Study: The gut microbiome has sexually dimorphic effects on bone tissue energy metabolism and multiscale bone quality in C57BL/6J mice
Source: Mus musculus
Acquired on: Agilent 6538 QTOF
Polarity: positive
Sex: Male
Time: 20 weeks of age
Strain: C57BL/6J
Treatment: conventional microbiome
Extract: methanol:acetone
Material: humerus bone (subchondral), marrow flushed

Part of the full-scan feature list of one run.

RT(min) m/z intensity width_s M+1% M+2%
4.13 673.330 2.4e5 11 30 14
4.13 657.363 1.0e5 11 33 8
4.13 463.970 3.0e4 14 - -
4.13 340.176 2.1e4 12 42 -
4.20 192.010 1.1e4 7 - -
4.20 648.343 1.0e4 7 53 -
4.22 640.354 1.3e4 11 60 -
4.29 120.101 5.2e4 20 - -
4.32 203.929 1.6e4 40 - -
4.32 137.110 1.1e4 42 - -
4.32 481.940 1.0e4 15 - -
4.36 105.951 3.5e4 56 - -
4.38 717.363 1.2e5 11 36 16
4.38 701.385 5.1e4 11 35 -
4.38 362.189 3.8e4 14 - -
4.38 362.685 1.3e4 10 - -
4.38 400.939 1.1e4 20 - -
4.41 201.928 7.8e4 38 - -
4.41 370.175 1.3e4 10 - -
4.43 103.952 7.2e4 60 - -
4.47 321.928 1.0e4 14 - -
4.50 136.110 5.2e4 68 - -
4.52 337.902 9.9e3 15 - -
4.57 104.250 1.1e4 7 - -
4.59 167.152 2.9e4 38 - -
4.61 102.127 3.4e5 29 8 -
4.61 192.010 3.9e4 11 - -
4.61 176.062 2.5e4 11 - -
4.61 192.034 2.4e4 10 - -
4.61 208.007 2.3e4 10 - -
4.61 176.035 2.2e4 12 - -
4.61 207.987 2.1e4 8 - -
4.61 162.123 1.8e4 34 - -
4.61 384.196 1.6e4 12 42 -
4.61 136.045 1.1e4 11 - -
4.61 692.369 1.0e4 12 42 -
4.63 132.075 1.6e5 11 6 -
4.63 761.388 7.8e4 10 36 16
4.63 132.099 6.2e4 10 - -
4.63 250.196 4.8e4 10 14 -
4.63 188.065 2.0e4 10 - -
4.63 400.174 1.8e4 10 37 -
4.63 745.408 1.8e4 11 42 -
4.66 120.078 4.5e5 7 10 -
4.66 103.053 7.6e4 7 - -
4.66 166.083 3.0e4 7 - -
4.66 294.221 2.1e4 8 - -
4.66 241.996 2.0e4 11 - -
4.66 107.045 2.0e4 8 - -
4.66 226.022 1.8e4 8 - -
4.66 288.174 1.8e4 8 - -
4.66 266.193 1.6e4 10 - -
4.66 210.048 1.5e4 10 - -
4.66 131.046 1.4e4 7 - -
4.66 304.147 1.2e4 11 - -
4.66 222.164 1.1e4 10 - -
4.68 136.074 8.6e4 7 - -
4.68 192.121 7.8e4 7 - -
4.68 332.198 4.5e4 8 17 -
4.68 310.218 2.1e4 10 - -
4.68 182.075 1.6e4 5 - -
4.68 147.041 1.3e4 5 - -
4.68 231.164 1.0e4 7 - -
4.70 176.159 7.5e4 10 - -
4.70 123.042 4.3e4 7 - -
4.70 165.050 3.7e4 7 - -
4.70 242.012 2.6e4 7 - -
4.70 348.176 2.2e4 12 24 -
4.70 119.048 2.2e4 7 - -
4.70 226.037 1.9e4 8 - -
4.70 257.990 1.5e4 8 - -
4.72 392.199 4.4e4 5 17 -
4.72 133.028 1.2e4 5 - -
4.72 354.244 1.1e4 8 - -
4.79 112.895 2.5e4 11 - -
4.79 114.891 1.6e4 8 - -
4.79 436.224 1.5e4 8 - -
4.79 258.896 1.3e4 8 - -
4.79 509.080 1.3e4 5 - -
4.82 122.923 3.4e4 8 - -
4.82 274.870 1.7e4 8 - -
4.84 473.140 2.0e4 10 - -
4.84 527.072 1.3e4 5 - -
4.86 422.189 3.3e4 8 42 -
4.86 414.202 2.3e4 10 - -
4.86 489.113 2.2e4 8 - -
4.86 511.098 1.9e4 8 - -
4.86 141.134 1.4e4 7 - -
4.86 451.160 1.1e4 10 - -
4.88 104.104 2.1e6 7 5 -
4.88 102.088 1.3e5 10 - -
4.88 805.411 4.3e4 10 37 18
4.88 139.121 2.9e4 8 - -
4.88 250.196 1.9e4 5 - -
4.88 206.170 1.9e4 7 - -
4.91 162.109 1.9e5 10 9 -
4.91 192.010 9.3e4 8 - -
4.91 188.065 6.1e4 10 - -
4.91 361.031 2.8e4 5 - -
4.91 200.064 2.3e4 7 - -
